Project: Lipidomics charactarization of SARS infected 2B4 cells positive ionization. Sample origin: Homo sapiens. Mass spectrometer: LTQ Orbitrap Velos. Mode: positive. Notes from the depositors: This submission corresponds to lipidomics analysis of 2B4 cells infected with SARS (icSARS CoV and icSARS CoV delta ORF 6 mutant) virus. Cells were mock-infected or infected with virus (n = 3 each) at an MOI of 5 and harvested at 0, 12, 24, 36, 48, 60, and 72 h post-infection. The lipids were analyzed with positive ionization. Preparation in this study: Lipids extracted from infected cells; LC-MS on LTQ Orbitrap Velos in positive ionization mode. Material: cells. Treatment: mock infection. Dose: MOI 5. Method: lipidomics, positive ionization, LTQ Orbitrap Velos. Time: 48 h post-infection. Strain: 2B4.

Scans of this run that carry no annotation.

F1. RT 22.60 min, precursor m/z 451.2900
MAJOR: m/z 415.3081
MODERATE: m/z 351.2037	381.2123
MINOR: m/z 382.1783	395.2252	416.3514	421.2772	422.4122	423.3923	433.3019	434.3245

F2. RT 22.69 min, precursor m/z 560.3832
MAJOR: m/z 542.4007	543.3605
MODERATE: m/z 243.0626	343.1534	417.2430	419.3386	490.4028	504.3268
MINOR: m/z 291.1475	446.3567	524.4259	525.3821	541.6872	551.8804

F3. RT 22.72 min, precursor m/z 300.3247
MAJOR: m/z 282.2396
MODERATE: m/z 244.2026	270.2471
MINOR: m/z 240.2074	243.1821	247.2910	254.1879	264.1864	265.2042	272.2484	283.1835

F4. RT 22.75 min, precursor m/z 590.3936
MAJOR: m/z 573.3877
MODERATE: m/z 132.0866	177.0116
MINOR: m/z 291.2383	392.3075	447.2948	449.4121	514.3785	534.4193	555.4005	560.2748	572.3347	574.0630	581.6316

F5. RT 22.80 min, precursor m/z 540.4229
MAJOR: m/z 281.1484	522.3765	523.3774
MODERATE: m/z 167.0764	195.1052	270.2430	304.2417	358.1941	484.3182
MINOR: m/z 225.0766	282.1138	288.2169	485.3253	496.4230

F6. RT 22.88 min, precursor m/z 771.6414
MAJOR: m/z 754.5350
MODERATE: m/z 184.0206	673.5708	753.4603
MINOR: m/z 408.2488	433.2703	459.1956	599.3560	630.4666	631.4977	680.3682	735.4510	736.4558	755.5151

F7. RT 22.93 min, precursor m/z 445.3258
MAJOR: m/z 345.1938	445.3238
MODERATE: m/z 389.2005	415.2888	427.2856
MINOR: m/z 288.2381	289.2148	333.0145	346.2173	385.3142	409.3186	416.3088	428.2595	429.0671

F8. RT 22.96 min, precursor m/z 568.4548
MAJOR: m/z 358.1980	568.4576
MODERATE: m/z 195.0735	281.1174	550.4349
MINOR: m/z 149.0522	167.0690	281.7408	310.1596	340.1925	342.1759	520.5129	524.4429	551.4243

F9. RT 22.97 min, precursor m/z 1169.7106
MAJOR: m/z 698.6091	1151.7479
MODERATE: m/z 302.2627	536.5449	860.6846
MINOR: m/z 274.0797	385.3154	554.5636	716.5325	832.9252	857.6135	878.6537	1082.7356	1152.7236

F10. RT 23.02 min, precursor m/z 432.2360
MAJOR: m/z 343.9926	414.2567	415.1882
MODERATE: m/z 171.0611	172.0794	317.2141	320.9188	341.9782	342.9697	361.2074	375.1243	376.1696	386.2637	413.3033

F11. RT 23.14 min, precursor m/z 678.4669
MAJOR: m/z 183.9906	661.3497
MINOR: m/z 227.1613	291.1806	413.1879	493.4289	501.3516	511.2716	535.3076	573.4194	617.4698	618.3870	662.3698	669.8503

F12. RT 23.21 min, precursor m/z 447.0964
MAJOR: m/z 391.2329
MODERATE: m/z 429.2670
MINOR: m/z 283.2827	305.3028	321.1382	345.2010	346.2115	390.2561	401.2433	411.3904	428.3412	430.2483	431.1033	438.6700

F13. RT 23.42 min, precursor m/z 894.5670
MAJOR: m/z 415.1729	431.1669	487.2296	543.2930	579.2202
MODERATE: m/z 165.0534	184.0730	199.1319	221.1158	309.2773	471.2335	527.2967	635.2814	691.3421

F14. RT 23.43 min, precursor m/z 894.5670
MAJOR: m/z 653.2231	709.2813	765.3570
MODERATE: m/z 691.3627	747.4294
MINOR: m/z 543.2856	597.2072	599.3287	635.3191	710.0811	803.4897	821.3775	859.5333	876.5822

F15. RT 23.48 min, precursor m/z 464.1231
MAJOR: m/z 177.0900
MODERATE: m/z 408.1994
MINOR: m/z 133.0640	184.0723	291.1135	292.1162	292.2986	310.3092	330.1671	348.1783	352.1372	407.1959	427.3152	428.3194

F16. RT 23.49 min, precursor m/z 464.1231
MAJOR: m/z 177.0299	408.1871
MODERATE: m/z 407.1760	446.3288
MINOR: m/z 298.3584	310.3543	404.2797	409.0811	421.3321	427.4056	428.4373	429.2958	445.3979	447.3064

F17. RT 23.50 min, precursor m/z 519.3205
MAJOR: m/z 407.1964	463.2585
MODERATE: m/z 347.1759	351.1340
MINOR: m/z 291.1133	329.1652	333.1237	385.2277	389.1863	403.2386	408.2000	441.2897	464.2628	519.3198

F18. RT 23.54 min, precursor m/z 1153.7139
MAJOR: m/z 862.7537	1135.6475
MODERATE: m/z 466.3723	520.5746	538.5333	587.3428	682.6733	700.6190	844.6882	888.3134	1038.5151	1097.6561	1118.7731	1136.7987

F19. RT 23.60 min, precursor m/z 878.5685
MAJOR: m/z 693.3160	749.3588
MODERATE: m/z 527.3005	731.4089	787.4934	805.4027	843.5692	860.5278
MINOR: m/z 583.4125	619.4468	637.3502	675.3947	750.0740	861.6547

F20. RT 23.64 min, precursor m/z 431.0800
MAJOR: m/z 342.9840
MODERATE: m/z 171.0968	311.2742	340.9867	341.9878	375.1757
MINOR: m/z 143.0339	319.1066	320.8518	361.0338	374.2134	385.3384	412.4554	413.2895

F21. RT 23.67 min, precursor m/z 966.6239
MAJOR: m/z 837.4582	875.5095	893.5277
MODERATE: m/z 819.4708	931.5853
MINOR: m/z 543.3232	599.3352	643.3816	671.4951	699.4490	838.2999	894.6732	948.6774	949.5836

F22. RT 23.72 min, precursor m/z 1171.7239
MAJOR: m/z 1153.8265	1154.8206
MODERATE: m/z 556.5909	718.5380	880.7172
MINOR: m/z 343.3530	386.2094	466.3571	538.5967	1017.5547	1085.3746	1110.9716	1118.7100	1152.7241

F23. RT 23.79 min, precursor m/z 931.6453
MAJOR: m/z 466.3192	671.5201
MODERATE: m/z 655.5034	713.5074	913.6307
MINOR: m/z 283.0493	286.9564	448.3904	599.4343	860.7081	872.5776	875.5392	895.7290	914.6978

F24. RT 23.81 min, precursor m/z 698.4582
MAJOR: m/z 625.3361	681.4214
MODERATE: m/z 518.5087	536.4756	607.3143	680.4897
MINOR: m/z 184.0032	284.2847	520.5616	569.3180	600.5086	663.4371	668.4098	682.0325

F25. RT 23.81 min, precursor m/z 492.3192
MAJOR: m/z 320.3294	338.3398
MODERATE: m/z 418.3058	474.3314
MINOR: m/z 95.0855	109.1006	155.0094	210.1842	211.1874	270.2754	305.1642	380.1696	418.2205	436.2307

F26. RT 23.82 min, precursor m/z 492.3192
MAJOR: m/z 474.3539
MODERATE: m/z 338.3631	475.3217
MINOR: m/z 210.1631	227.2041	320.3443	418.3340	435.2130	436.2652	449.3057	456.3525	483.3226

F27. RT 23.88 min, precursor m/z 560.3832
MAJOR: m/z 542.3594	543.3716
MODERATE: m/z 177.0426	227.1677	228.1460	417.1551	419.3264	504.3095	551.4698
MINOR: m/z 288.2618	486.3986	491.2180	524.5426	525.4787

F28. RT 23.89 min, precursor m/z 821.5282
MAJOR: m/z 184.0723	339.2873
MODERATE: m/z 219.1732	311.2351	385.2720
MINOR: m/z 120.9656	121.1009	129.0539	135.1161	185.0751	269.2249	293.2245	367.2620	483.2488

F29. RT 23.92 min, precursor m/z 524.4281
MAJOR: m/z 506.3794
MODERATE: m/z 184.0062	270.2252	507.3793
MINOR: m/z 211.0955	239.1608	271.2229	281.0861	286.0777	288.2412	342.1430	468.3306	469.1333	505.4623

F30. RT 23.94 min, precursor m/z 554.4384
MAJOR: m/z 211.0576	267.0898	295.1362	344.1813
MODERATE: m/z 270.2413	506.4419	510.4079	536.4113	537.4028
MINOR: m/z 304.2493	326.1534	372.2407	413.2721	498.3191

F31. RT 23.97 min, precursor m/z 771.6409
MAJOR: m/z 753.5123	754.5193
MODERATE: m/z 184.1005	431.2950	432.2566	433.2961	459.2778	460.2966	461.3482	630.6298	637.4914	673.7014	735.5582
MINOR: m/z 736.6033

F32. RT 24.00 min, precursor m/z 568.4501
MAJOR: m/z 551.4328	568.4436
MODERATE: m/z 195.0658	281.1110	358.1903
MINOR: m/z 149.0833	167.0453	332.2827	357.3328	512.2956	520.4491	524.4980	550.4326	552.0669

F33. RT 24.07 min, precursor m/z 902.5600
MAJOR: m/z 884.5892
MODERATE: m/z 846.7794	866.6531	885.5630
MINOR: m/z 585.4015	603.6491	628.2937	642.6192	685.4702	690.5535	717.7134	802.6381	874.6538	886.3294

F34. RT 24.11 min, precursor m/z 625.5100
MAJOR: m/z 337.1709	338.1691	625.5051
MODERATE: m/z 281.0882	282.1122	313.2407	314.2579	315.2466	339.2483
MINOR: m/z 141.0025	341.2693	368.2722	369.2220	607.4340

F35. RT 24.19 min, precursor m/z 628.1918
MAJOR: m/z 341.2764
MODERATE: m/z 342.2636	371.0647	610.5264
MINOR: m/z 203.1348	223.0400	269.1761	339.2363	343.2265	355.0625	445.0946	593.0577	609.5465	611.4573

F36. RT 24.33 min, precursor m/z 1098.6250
MAJOR: m/z 833.4330
MODERATE: m/z 289.1512	549.3730	573.3137	857.4537	983.5331	1081.6133
MINOR: m/z 265.1329	493.1825	609.3143	777.4224	793.4526	909.4914	965.4400

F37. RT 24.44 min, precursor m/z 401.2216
MAJOR: m/z 345.1413
MINOR: m/z 201.0544	219.0244	289.1303	329.0873	365.2942	382.3014	383.2681

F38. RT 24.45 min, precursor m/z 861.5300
MAJOR: m/z 601.5056	843.5836
MODERATE: m/z 599.5159	600.5102
MINOR: m/z 313.2162	314.2300	344.2719	508.3604	509.3370	537.3777	825.5424	832.6480	844.6219	861.5341

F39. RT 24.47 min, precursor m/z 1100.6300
MAJOR: m/z 834.4518	835.5204
MODERATE: m/z 289.1190	549.4064	550.4083	551.3770	833.5266	858.4873	859.5469	1083.6866
MINOR: m/z 290.1307	795.5046	911.5060	985.5626

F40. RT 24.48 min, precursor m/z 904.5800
MAJOR: m/z 286.9106	886.6079	887.7180
MODERATE: m/z 644.5620	868.6752
MINOR: m/z 503.4081	624.6151	646.4689	686.3067	719.6049	763.6080	831.0270	848.4700	875.6074

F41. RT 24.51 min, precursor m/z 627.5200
MAJOR: m/z 339.2704	340.2681	341.2766
MINOR: m/z 203.1271	204.1332	269.1996	270.1801	271.1719	313.2406	314.2583	344.2176	369.2593	370.2412	609.4716

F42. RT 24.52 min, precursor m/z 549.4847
MAJOR: m/z 540.9246
MODERATE: m/z 237.1737	239.1697	313.2372
MINOR: m/z 135.0206	149.0790	209.1967	211.1262	219.1504	265.1969	460.9390	475.4683	531.4321	532.3854

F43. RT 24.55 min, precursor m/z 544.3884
MAJOR: m/z 488.2673	526.3924	527.3465
MODERATE: m/z 184.0045	270.2314	383.1634	401.1776	457.2596	487.3087	497.2684	508.3574	509.2976	525.5964	535.4126

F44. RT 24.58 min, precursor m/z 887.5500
MAJOR: m/z 627.5304
MODERATE: m/z 625.5179	626.5244	869.5636
MINOR: m/z 313.2167	339.2441	340.2725	369.2730	370.2168	371.3163	628.4045	831.3906	851.5626	870.5436

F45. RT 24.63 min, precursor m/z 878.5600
MAJOR: m/z 510.3613	860.5632
MODERATE: m/z 184.0108	842.6058	861.5386
MINOR: m/z 286.8683	594.4501	618.5727	621.5728	693.5353	748.5333	749.4833	843.5853	862.6924

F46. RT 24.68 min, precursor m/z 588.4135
MAJOR: m/z 132.0280	571.3312
MODERATE: m/z 532.2460	553.4249	570.4341
MINOR: m/z 313.2168	314.2273	341.2260	342.2803	392.2455	425.3191	542.4016	544.4133	552.3504

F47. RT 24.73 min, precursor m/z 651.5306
MAJOR: m/z 265.1934	339.2485	369.2388	651.5384
MODERATE: m/z 159.0532	171.0553	185.0597	199.0859	201.1071	213.0913	313.1955	321.2588	595.3547	633.5070

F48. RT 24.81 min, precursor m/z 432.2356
MAJOR: m/z 311.2757	415.2139
MODERATE: m/z 414.2954
MINOR: m/z 298.2467	299.2825	312.3451	318.8208	320.9379	322.9571	343.9776	375.2330	376.2602	386.3520	413.3175

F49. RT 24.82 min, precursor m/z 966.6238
MAJOR: m/z 781.4323	785.4692	803.5338	819.4633	837.5664	841.5418	859.4815	897.6020	931.6063
MODERATE: m/z 545.2870	639.4305	725.3567	763.4205	875.5384

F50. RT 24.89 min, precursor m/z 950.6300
MAJOR: m/z 933.7025
MODERATE: m/z 915.5707	932.6841
MINOR: m/z 341.3501	363.1942	476.3180	681.5085	690.2930	803.4810	821.5698	845.7605	889.7136	890.7086	934.7477

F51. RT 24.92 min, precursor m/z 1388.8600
MAJOR: m/z 513.3182	713.4412	913.5105	1113.6672
MODERATE: m/z 313.1859	401.0688	655.3892
MINOR: m/z 455.2488	601.3207	729.3738	841.5532	1001.6343	1041.5646	1241.7760

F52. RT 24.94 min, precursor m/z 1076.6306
MAJOR: m/z 313.1752	401.1775	513.3203	601.3094	713.4432	801.4233	913.5587	1041.5424
MODERATE: m/z 729.3502	929.5386	1059.7012
MINOR: m/z 255.1298	529.1895	841.5474

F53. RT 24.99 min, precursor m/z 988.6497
MAJOR: m/z 313.2231	513.3572	713.4329
MINOR: m/z 255.1100	401.2044	455.2595	529.2681	601.3520	641.3828	714.2039	841.5094	971.6682

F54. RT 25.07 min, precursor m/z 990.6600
MAJOR: m/z 313.2076	314.1960	513.3521	514.3455	515.3354	714.4772	715.4791
MODERATE: m/z 315.2033	713.4962	843.5172
MINOR: m/z 255.1090	401.1826	402.1919	973.6473

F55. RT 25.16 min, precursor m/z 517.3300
MAJOR: m/z 460.2865	461.2023
MODERATE: m/z 459.3804
MINOR: m/z 403.1927	404.2082	405.2046	461.8299

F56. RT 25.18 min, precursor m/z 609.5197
MAJOR: m/z 281.2135	591.4492
MODERATE: m/z 155.0506	169.0973	225.1414	263.2296	293.2041	321.1750	322.1948	355.0083	369.2450	553.3358	573.4084	592.3784

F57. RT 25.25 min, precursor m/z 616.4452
MAJOR: m/z 607.5139
MODERATE: m/z 328.3109	329.2512	560.2886	581.3000	598.2827	599.3441
MINOR: m/z 288.2975	298.2608	327.2925	341.2838	356.3338	481.3748	515.3383

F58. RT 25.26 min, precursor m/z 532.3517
MAJOR: m/z 476.2616
MODERATE: m/z 474.2794	475.3025	514.3540	515.3569
MINOR: m/z 391.3417	411.3328	418.2557	419.1813	420.2776	473.3459	477.2593	497.3129	513.4558

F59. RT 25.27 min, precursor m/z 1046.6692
MAJOR: m/z 1028.6382
MODERATE: m/z 302.2745	899.5157	917.4824	990.5980	1002.5657	1011.1583	1011.8054	1029.4600	1046.6614
MINOR: m/z 339.3355	606.6588	610.9860	823.0314

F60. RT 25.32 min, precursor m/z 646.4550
MAJOR: m/z 132.0615	590.3801	611.2063	628.4871	629.4730	637.6296
MODERATE: m/z 367.3532	399.3531	424.2850	437.4065	566.1453	573.4045	591.4103	627.7680
